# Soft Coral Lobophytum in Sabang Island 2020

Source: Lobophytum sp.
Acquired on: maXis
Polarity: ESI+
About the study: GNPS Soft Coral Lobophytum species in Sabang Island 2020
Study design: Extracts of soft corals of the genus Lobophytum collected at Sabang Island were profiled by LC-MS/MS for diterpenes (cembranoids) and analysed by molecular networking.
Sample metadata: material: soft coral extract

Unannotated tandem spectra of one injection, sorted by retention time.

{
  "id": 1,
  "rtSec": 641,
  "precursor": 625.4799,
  "peak_list": [[625.481, 1000], [623.467, 88], [623.034, 75], [622.028, 321], [568.475, 7], [567.475, 15], [566.460, 43], [565.458, 97], [563.443, 12], [560.494, 7], [558.018, 14], [541.004, 7], [540.003, 40], [477.984, 19], [475.986, 10], [455.978, 9], [413.966, 7], [393.966, 10], [371.243, 22], [370.235, 110], [369.230, 464], [367.214, 17], [331.940, 7], [309.207, 43], [273.167, 10], [269.919, 9], [235.113, 9], [192.090, 21], [161.107, 10], [147.090, 8], [133.072, 7], [107.054, 21], [99.011, 13], [95.053, 12], [93.036, 8], [84.993, 12]]
}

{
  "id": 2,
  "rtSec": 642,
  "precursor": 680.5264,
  "peak_list": [[680.526, 1000], [678.539, 47], [678.463, 41], [677.531, 87], [677.455, 135], [665.498, 14], [625.484, 13], [619.529, 11], [619.460, 11], [618.535, 22], [617.529, 170], [616.526, 328], [614.541, 23], [613.533, 32], [612.461, 10], [611.469, 13], [610.481, 15], [609.485, 54], [563.441, 14], [557.477, 10], [545.488, 16], [429.261, 13], [426.285, 24], [425.284, 84], [424.277, 368], [423.309, 17], [422.297, 10], [399.241, 15], [367.277, 21], [365.246, 12], [362.297, 47], [361.281, 43], [360.276, 185], [327.216, 13], [325.204, 37], [139.034, 11]]
}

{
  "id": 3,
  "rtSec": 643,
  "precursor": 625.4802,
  "peak_list": [[625.479, 1000], [623.465, 81], [623.031, 80], [622.028, 344], [569.485, 6], [567.471, 21], [566.460, 48], [565.456, 125], [564.447, 15], [563.442, 21], [558.012, 15], [541.006, 10], [540.003, 48], [477.987, 15], [475.994, 9], [455.983, 9], [413.969, 8], [393.962, 10], [371.242, 25], [370.235, 51], [369.231, 177], [367.212, 18], [351.948, 6], [341.196, 6], [331.946, 5], [311.217, 8], [309.206, 18], [307.191, 8], [177.139, 6], [144.075, 6], [109.070, 6], [107.054, 8], [99.010, 13], [95.051, 7], [93.035, 11], [84.992, 6]]
}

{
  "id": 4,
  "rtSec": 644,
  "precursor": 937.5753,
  "peak_list": [[937.567, 31], [774.551, 20], [662.274, 36], [661.273, 117], [660.274, 390], [659.271, 1000], [641.264, 26], [631.227, 25], [630.228, 76], [629.229, 126], [628.250, 256], [627.246, 654], [609.231, 74], [601.258, 29], [600.253, 99], [599.250, 293], [581.238, 26], [571.251, 20], [565.235, 19], [558.192, 28], [557.193, 31], [556.192, 91], [549.213, 27], [524.235, 34], [523.229, 102], [494.212, 20], [493.212, 200], [492.208, 576], [491.206, 33], [461.183, 17], [460.178, 28], [433.190, 38], [432.182, 121], [405.189, 28], [404.187, 109], [253.121, 19]]
}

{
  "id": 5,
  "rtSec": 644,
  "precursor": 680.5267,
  "peak_list": [[680.528, 1000], [678.552, 89], [678.456, 33], [677.535, 194], [677.434, 35], [676.531, 12], [623.487, 13], [618.527, 28], [617.533, 121], [616.528, 294], [614.538, 18], [613.536, 99], [613.448, 19], [612.552, 25], [611.480, 15], [610.486, 81], [609.479, 96], [597.453, 12], [546.487, 12], [545.488, 13], [538.424, 16], [429.249, 13], [425.283, 69], [424.278, 333], [423.307, 31], [422.298, 26], [363.298, 29], [362.293, 45], [361.282, 37], [360.278, 130], [358.304, 15], [339.178, 14], [325.219, 20], [137.071, 14], [121.071, 18], [107.053, 20]]
}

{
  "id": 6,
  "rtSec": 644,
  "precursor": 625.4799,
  "peak_list": [[625.479, 1000], [623.466, 198], [623.032, 200], [622.498, 12], [622.029, 673], [569.494, 14], [568.466, 13], [567.470, 51], [566.460, 95], [565.458, 185], [564.440, 16], [563.439, 50], [558.019, 29], [541.007, 20], [540.003, 136], [477.986, 59], [475.992, 29], [455.977, 14], [415.967, 23], [413.972, 15], [393.962, 29], [371.245, 33], [370.240, 21], [369.337, 13], [369.231, 102], [367.214, 34], [351.949, 14], [343.219, 14], [311.209, 22], [307.188, 38], [269.921, 13], [149.105, 12], [121.072, 23], [109.071, 17], [99.011, 22], [84.992, 15]]
}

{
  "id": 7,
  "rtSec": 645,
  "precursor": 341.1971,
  "peak_list": [[341.197, 1000], [339.180, 204], [339.146, 52], [171.096, 46], [149.068, 46]]
}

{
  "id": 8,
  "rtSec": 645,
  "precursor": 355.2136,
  "peak_list": [[355.213, 1000], [353.230, 46], [353.167, 68], [313.166, 69]]
}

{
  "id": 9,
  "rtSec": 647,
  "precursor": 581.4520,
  "peak_list": [[581.452, 1000], [579.436, 63], [579.351, 14], [578.493, 11], [578.417, 17], [566.542, 16], [565.535, 19], [564.539, 63], [547.525, 20], [546.523, 34], [513.421, 22], [343.210, 16], [329.196, 18], [328.220, 9], [327.216, 49], [326.206, 158], [325.202, 655], [323.189, 15], [300.279, 9], [294.233, 11], [285.166, 12], [284.278, 18], [282.261, 14], [280.246, 32], [276.221, 19], [267.194, 9], [266.268, 26], [265.190, 9], [213.142, 11], [173.109, 10], [145.073, 11], [133.071, 16], [121.072, 34], [119.056, 22], [107.055, 20], [93.036, 17]]
}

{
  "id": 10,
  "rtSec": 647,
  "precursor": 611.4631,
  "peak_list": [[611.463, 1000], [609.482, 34], [608.666, 11], [608.476, 15], [554.454, 7], [553.464, 7], [363.278, 5], [357.217, 13], [356.217, 59], [355.214, 276], [341.200, 6], [325.200, 15], [145.073, 6]]
}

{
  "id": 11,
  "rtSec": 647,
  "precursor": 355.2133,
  "peak_list": [[355.215, 1000], [353.142, 71], [230.124, 54], [151.085, 64], [149.106, 60], [109.069, 76]]
}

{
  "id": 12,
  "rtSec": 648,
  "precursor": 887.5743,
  "peak_list": [[887.574, 233], [885.558, 41], [871.569, 20], [870.566, 65], [869.562, 100], [820.632, 11], [611.276, 35], [610.274, 188], [609.270, 459], [608.263, 147], [607.257, 22], [594.268, 15], [593.266, 85], [592.263, 410], [591.260, 1000], [590.251, 26], [560.235, 38], [559.233, 88], [550.253, 29], [549.247, 81], [548.241, 34], [536.240, 12], [532.241, 43], [531.237, 120], [515.243, 17], [503.241, 17]]
}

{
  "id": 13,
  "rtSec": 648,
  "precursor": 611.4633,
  "peak_list": [[611.463, 1000], [609.679, 6], [609.483, 51], [608.667, 9], [608.474, 14], [363.280, 7], [359.223, 6], [357.216, 18], [356.218, 53], [355.215, 278], [341.200, 6], [327.218, 6], [325.207, 6], [307.191, 7], [157.075, 5], [119.056, 5], [95.050, 6]]
}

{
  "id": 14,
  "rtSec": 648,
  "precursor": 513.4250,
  "peak_list": [[513.424, 1000], [511.401, 12], [510.590, 27], [357.385, 33], [356.380, 40], [317.162, 12], [311.282, 20], [284.245, 25], [283.250, 101], [275.265, 11], [274.262, 11], [257.253, 33], [256.245, 100], [228.216, 14], [179.123, 10], [88.044, 15]]
}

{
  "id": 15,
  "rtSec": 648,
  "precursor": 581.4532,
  "peak_list": [[581.453, 1000], [579.436, 303], [566.547, 244], [565.535, 215], [564.533, 577], [548.533, 77], [547.530, 117], [546.522, 367], [328.218, 53], [327.297, 51], [327.212, 138], [326.205, 66], [325.202, 461], [323.190, 86], [318.292, 69], [308.281, 89], [300.278, 98], [294.229, 44], [285.282, 53], [284.281, 286], [282.264, 296], [280.250, 165], [276.214, 61], [267.271, 56], [266.270, 178], [264.254, 80], [161.106, 48], [159.095, 62], [145.074, 44], [133.074, 47], [121.071, 73], [109.070, 61], [107.056, 46], [95.051, 58], [83.048, 48], [81.033, 51]]
}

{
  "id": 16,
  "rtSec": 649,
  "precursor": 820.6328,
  "peak_list": [[820.632, 1000], [818.606, 11], [817.658, 7], [817.589, 10], [760.547, 6], [753.550, 5], [496.325, 7]]
}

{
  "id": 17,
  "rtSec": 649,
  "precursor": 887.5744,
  "peak_list": [[887.574, 274], [885.559, 11], [871.571, 22], [870.567, 77], [869.563, 113], [820.629, 12], [611.276, 39], [610.274, 195], [609.270, 490], [608.263, 143], [594.268, 13], [593.266, 84], [592.263, 431], [591.259, 1000], [590.251, 26], [560.235, 32], [559.232, 93], [550.251, 32], [549.247, 85], [548.240, 32], [536.240, 11], [532.240, 43], [531.236, 125], [515.241, 19], [503.240, 17]]
}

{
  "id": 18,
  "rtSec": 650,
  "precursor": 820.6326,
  "peak_list": [[820.631, 1000], [818.602, 13], [817.625, 10], [496.326, 6], [184.051, 11]]
}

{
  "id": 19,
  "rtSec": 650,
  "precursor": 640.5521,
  "peak_list": [[640.551, 1000], [638.532, 401], [638.485, 266], [637.483, 511], [582.488, 16], [581.447, 20], [579.473, 23], [385.225, 33], [356.271, 19], [354.203, 28], [353.195, 102], [325.225, 33], [323.210, 36], [298.200, 40], [297.193, 176], [295.176, 62], [285.268, 55], [281.179, 16], [267.254, 51], [227.117, 17], [196.157, 18], [195.153, 64], [193.136, 40], [179.154, 15], [177.140, 68], [151.122, 38], [145.081, 22], [144.076, 58], [111.085, 21], [109.070, 25], [99.013, 24], [97.066, 19], [85.995, 18], [85.065, 18], [84.993, 161], [81.034, 16]]
}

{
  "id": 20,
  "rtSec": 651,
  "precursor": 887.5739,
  "peak_list": [[887.573, 236], [871.568, 20], [870.566, 65], [869.563, 100], [611.276, 35], [610.273, 180], [609.270, 456], [608.263, 133], [594.269, 16], [593.266, 82], [592.263, 409], [591.260, 1000], [590.251, 24], [575.264, 11], [560.235, 35], [559.233, 90], [550.251, 31], [549.247, 81], [548.240, 31], [536.240, 12], [533.245, 10], [532.240, 46], [531.237, 120], [515.243, 19], [503.239, 14]]
}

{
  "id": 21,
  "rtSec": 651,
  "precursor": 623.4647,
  "peak_list": [[623.465, 1000], [621.512, 16], [621.477, 12], [621.434, 17], [567.475, 33], [566.463, 14], [565.453, 86], [564.445, 203], [563.442, 387], [558.014, 25], [541.006, 12], [540.004, 83], [477.984, 33], [475.993, 17], [455.985, 18], [413.976, 10], [393.964, 19], [371.245, 81], [369.228, 15], [351.947, 12], [331.943, 15], [311.213, 13], [310.209, 17], [309.206, 86], [307.192, 74], [279.213, 13], [147.088, 12], [145.075, 10], [133.073, 14], [121.069, 13], [119.054, 14], [109.070, 30], [107.055, 16], [99.010, 15], [93.036, 10], [84.993, 25]]
}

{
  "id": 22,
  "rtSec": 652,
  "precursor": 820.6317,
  "peak_list": [[820.633, 1000], [818.672, 18], [818.611, 38], [817.713, 12], [817.604, 31], [817.451, 8], [816.642, 9], [803.589, 8], [761.520, 11], [759.537, 26], [689.504, 11], [685.537, 8], [625.591, 8], [587.514, 10], [586.519, 14], [517.380, 11], [383.360, 17], [370.353, 8], [341.210, 9], [224.180, 10], [184.051, 27], [146.952, 8], [136.063, 8], [132.074, 9], [128.113, 17], [97.067, 9]]
}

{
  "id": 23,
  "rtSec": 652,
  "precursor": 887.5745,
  "peak_list": [[887.575, 224], [871.569, 19], [870.566, 64], [869.563, 92], [614.237, 10], [611.279, 35], [610.274, 166], [609.271, 465], [608.263, 130], [594.272, 16], [593.266, 83], [592.264, 406], [591.260, 1000], [590.252, 22], [560.234, 34], [559.233, 83], [550.252, 35], [549.248, 74], [548.240, 35], [536.240, 12], [533.244, 11], [532.240, 42], [531.237, 116], [515.242, 18], [503.241, 15]]
}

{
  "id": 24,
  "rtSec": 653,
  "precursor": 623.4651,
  "peak_list": [[623.464, 847], [621.510, 59], [620.529, 59], [567.477, 68], [566.460, 143], [565.457, 509], [564.445, 183], [563.441, 314], [558.014, 119], [540.005, 451], [477.987, 172], [475.989, 107], [457.978, 51], [455.982, 81], [415.963, 63], [413.968, 74], [395.960, 52], [393.960, 72], [371.248, 106], [369.227, 133], [368.221, 47], [367.216, 129], [365.251, 40], [351.948, 51], [339.181, 40], [311.210, 69], [310.208, 185], [309.206, 1000], [307.192, 80], [279.216, 39], [201.144, 40], [200.141, 43], [135.089, 53], [121.071, 51], [99.010, 105], [84.994, 51]]
}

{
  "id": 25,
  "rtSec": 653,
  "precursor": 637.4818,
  "peak_list": [[637.481, 1000], [635.562, 8], [635.502, 31], [635.402, 5], [634.521, 9], [634.465, 6], [579.469, 7], [578.462, 9], [383.241, 8], [355.211, 8], [354.201, 34], [353.199, 174], [350.263, 6], [323.187, 9], [297.195, 34], [295.180, 15], [285.265, 16], [267.254, 7], [217.102, 5], [203.155, 6], [195.154, 12], [189.147, 10], [177.142, 11], [175.125, 13], [151.121, 9], [147.092, 7], [139.086, 8], [133.076, 6], [121.073, 8], [119.056, 8], [117.023, 6], [111.049, 9], [99.012, 11], [97.069, 8], [93.035, 7], [84.993, 34]]
}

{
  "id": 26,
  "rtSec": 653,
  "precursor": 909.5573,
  "peak_list": [[909.556, 885], [907.684, 13], [907.628, 13], [633.260, 85], [632.257, 412], [631.253, 1000], [630.239, 27], [629.226, 38], [615.251, 19], [614.245, 95], [613.242, 198], [610.278, 11], [609.268, 11], [600.226, 15], [599.213, 20], [588.263, 56], [587.261, 154], [583.233, 11], [582.223, 72], [581.215, 133], [571.242, 28], [570.260, 11], [569.247, 25], [557.241, 15], [556.239, 76], [555.234, 212], [539.227, 17], [538.229, 73], [537.227, 255], [513.235, 11], [512.237, 12], [511.240, 31], [327.178, 12]]
}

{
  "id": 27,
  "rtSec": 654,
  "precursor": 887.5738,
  "peak_list": [[887.574, 250], [871.568, 17], [870.566, 69], [869.563, 110], [611.277, 40], [610.274, 179], [609.270, 490], [608.263, 134], [594.271, 12], [593.265, 88], [592.263, 399], [591.259, 1000], [590.251, 18], [575.265, 11], [560.234, 33], [559.232, 87], [550.253, 24], [549.248, 85], [548.240, 33], [533.241, 11], [532.240, 42], [531.236, 111], [515.243, 16], [503.238, 14]]
}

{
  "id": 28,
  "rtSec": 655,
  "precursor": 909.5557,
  "peak_list": [[909.555, 844], [907.580, 13], [906.667, 10], [633.259, 79], [632.257, 433], [631.253, 1000], [630.232, 16], [629.231, 20], [614.244, 61], [613.245, 159], [599.225, 26], [588.266, 48], [587.263, 166], [583.225, 11], [582.218, 62], [581.215, 132], [572.242, 18], [571.233, 18], [569.248, 25], [558.213, 14], [556.236, 82], [555.236, 220], [539.227, 18], [538.226, 79], [537.223, 243], [513.217, 17], [512.238, 11], [511.249, 39]]
}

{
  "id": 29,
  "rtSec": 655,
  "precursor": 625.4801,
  "peak_list": [[625.484, 177], [623.466, 173], [623.399, 21], [623.029, 269], [622.030, 1000], [568.474, 20], [567.466, 107], [566.459, 157], [565.458, 545], [564.453, 21], [563.443, 49], [558.016, 61], [541.003, 36], [540.005, 133], [478.987, 20], [477.987, 54], [477.000, 21], [475.993, 34], [455.979, 42], [413.970, 23], [393.968, 29], [371.246, 67], [369.230, 48], [367.217, 70], [351.951, 28], [339.180, 33], [311.212, 62], [310.210, 118], [309.206, 478], [301.192, 21], [297.194, 20], [279.214, 33], [135.088, 21], [99.011, 69], [95.051, 26], [84.992, 33]]
}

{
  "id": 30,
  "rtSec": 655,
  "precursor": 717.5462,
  "peak_list": [[717.545, 890], [715.593, 34], [715.541, 44], [714.540, 33], [590.549, 10], [428.367, 23], [416.307, 13], [389.293, 11], [370.355, 17], [369.342, 64], [353.317, 12], [351.271, 10], [351.193, 17], [350.191, 235], [349.266, 13], [349.189, 1000], [325.262, 14], [217.180, 13], [189.144, 13], [184.051, 15], [175.125, 24], [168.038, 12], [161.112, 13], [149.103, 12], [147.090, 20], [135.090, 12], [132.075, 18], [123.087, 20], [121.070, 14], [107.053, 15], [104.073, 31], [97.071, 12]]
}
